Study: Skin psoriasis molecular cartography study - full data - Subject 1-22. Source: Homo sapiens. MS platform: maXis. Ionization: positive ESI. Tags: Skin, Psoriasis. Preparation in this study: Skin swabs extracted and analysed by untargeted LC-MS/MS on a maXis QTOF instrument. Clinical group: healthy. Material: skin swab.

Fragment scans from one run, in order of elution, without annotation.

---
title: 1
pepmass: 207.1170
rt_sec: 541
mz_values: [148.092,165.114,166.098,166.132]
intensity_values: [23,100,40,9]

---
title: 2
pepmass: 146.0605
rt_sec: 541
mz_values: [87.016,103.050,103.956,104.047,121.965,122.958,123.964,131.963]
intensity_values: [9,13,13,42,100,10,38,22]

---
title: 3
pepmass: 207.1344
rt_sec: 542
mz_values: [146.057,147.092,148.085,149.080,165.115,166.098]
intensity_values: [21,9,15,14,100,10]

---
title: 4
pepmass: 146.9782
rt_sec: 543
mz_values: [104.044,105.966,123.963,130.025,146.980]
intensity_values: [61,4,100,6,72]

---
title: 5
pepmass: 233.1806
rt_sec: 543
mz_values: [150.066,176.067,190.107,191.088]
intensity_values: [80,74,57,100]

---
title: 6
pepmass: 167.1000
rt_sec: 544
mz_values: [124.089,125.085,126.079,137.979,151.013,151.999,167.098]
intensity_values: [51,17,9,21,75,14,100]

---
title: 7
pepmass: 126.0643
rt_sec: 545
mz_values: [84.080,85.029,126.066]
intensity_values: [7,6,100]

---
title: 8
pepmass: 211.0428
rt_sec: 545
mz_values: [151.071,152.017,168.075,211.044]
intensity_values: [14,16,100,33]

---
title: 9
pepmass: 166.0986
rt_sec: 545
mz_values: [124.089,125.075,149.074,166.096]
intensity_values: [23,6,9,100]

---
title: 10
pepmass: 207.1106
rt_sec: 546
mz_values: [146.051,149.150,150.072,165.112,166.099,190.987]
intensity_values: [29,11,31,100,50,19]

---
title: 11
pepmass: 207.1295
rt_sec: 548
mz_values: [148.087,150.065,161.073,162.103,165.117,165.183,166.098,166.120,190.091,205.198]
intensity_values: [41,17,15,14,100,5,52,16,12,11]

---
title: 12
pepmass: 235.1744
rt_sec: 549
mz_values: [86.096,142.068,165.108,191.012,192.055]
intensity_values: [100,34,36,34,25]

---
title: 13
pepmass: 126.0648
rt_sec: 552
mz_values: [124.089,126.065]
intensity_values: [11,100]

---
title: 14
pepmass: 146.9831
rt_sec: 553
mz_values: [104.047,123.963,129.027,130.029]
intensity_values: [42,100,11,18]

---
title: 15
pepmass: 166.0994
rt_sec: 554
mz_values: [124.086,148.082,166.098]
intensity_values: [36,4,100]

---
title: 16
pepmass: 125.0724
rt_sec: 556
mz_values: [82.066]
intensity_values: [100]

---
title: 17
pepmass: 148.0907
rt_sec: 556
mz_values: [123.965,124.960,130.026,145.143]
intensity_values: [100,18,39,19]

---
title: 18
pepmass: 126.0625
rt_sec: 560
mz_values: [125.032,125.086,125.146,126.028,126.067,126.150]
intensity_values: [7,54,2,18,100,2]

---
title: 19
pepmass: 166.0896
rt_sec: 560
mz_values: [98.066,124.084,125.078,125.089,149.075,151.014]
intensity_values: [33,100,23,24,20,26]

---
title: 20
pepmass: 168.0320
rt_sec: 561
mz_values: [98.032,109.003,124.090,125.081,126.064,151.011,152.009,153.007,165.072]
intensity_values: [18,18,21,25,25,100,74,18,20]

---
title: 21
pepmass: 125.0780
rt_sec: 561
mz_values: [107.061]
intensity_values: [100]

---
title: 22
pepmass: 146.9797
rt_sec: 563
mz_values: [103.049,104.046,105.044,123.963,130.028,146.982]
intensity_values: [18,17,15,100,13,90]

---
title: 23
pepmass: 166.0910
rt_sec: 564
mz_values: [96.077,124.086,125.072,137.067,148.086]
intensity_values: [38,100,37,16,22]

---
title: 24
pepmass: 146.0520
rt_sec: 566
mz_values: [103.958,104.046,105.043,105.953,121.966,122.958,123.964,129.028,130.024,146.053]
intensity_values: [9,48,8,9,100,5,51,13,6,12]

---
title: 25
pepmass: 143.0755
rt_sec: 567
mz_values: [85.057,101.066,121.965]
intensity_values: [31,14,100]

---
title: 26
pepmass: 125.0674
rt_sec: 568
mz_values: [82.026,108.057]
intensity_values: [100,92]

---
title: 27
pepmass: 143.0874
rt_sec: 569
mz_values: [101.073,101.101,121.967,131.962]
intensity_values: [100,6,27,9]

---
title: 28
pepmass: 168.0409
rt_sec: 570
mz_values: [83.059,107.059,109.075,125.090,151.013,152.008,152.060,168.041]
intensity_values: [100,55,64,86,69,77,51,82]

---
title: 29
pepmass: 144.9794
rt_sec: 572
mz_values: [104.045,121.966,144.982]
intensity_values: [7,100,94]

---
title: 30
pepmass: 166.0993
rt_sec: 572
mz_values: [80.948,107.062,124.089,139.089,166.098]
intensity_values: [7,6,25,4,100]
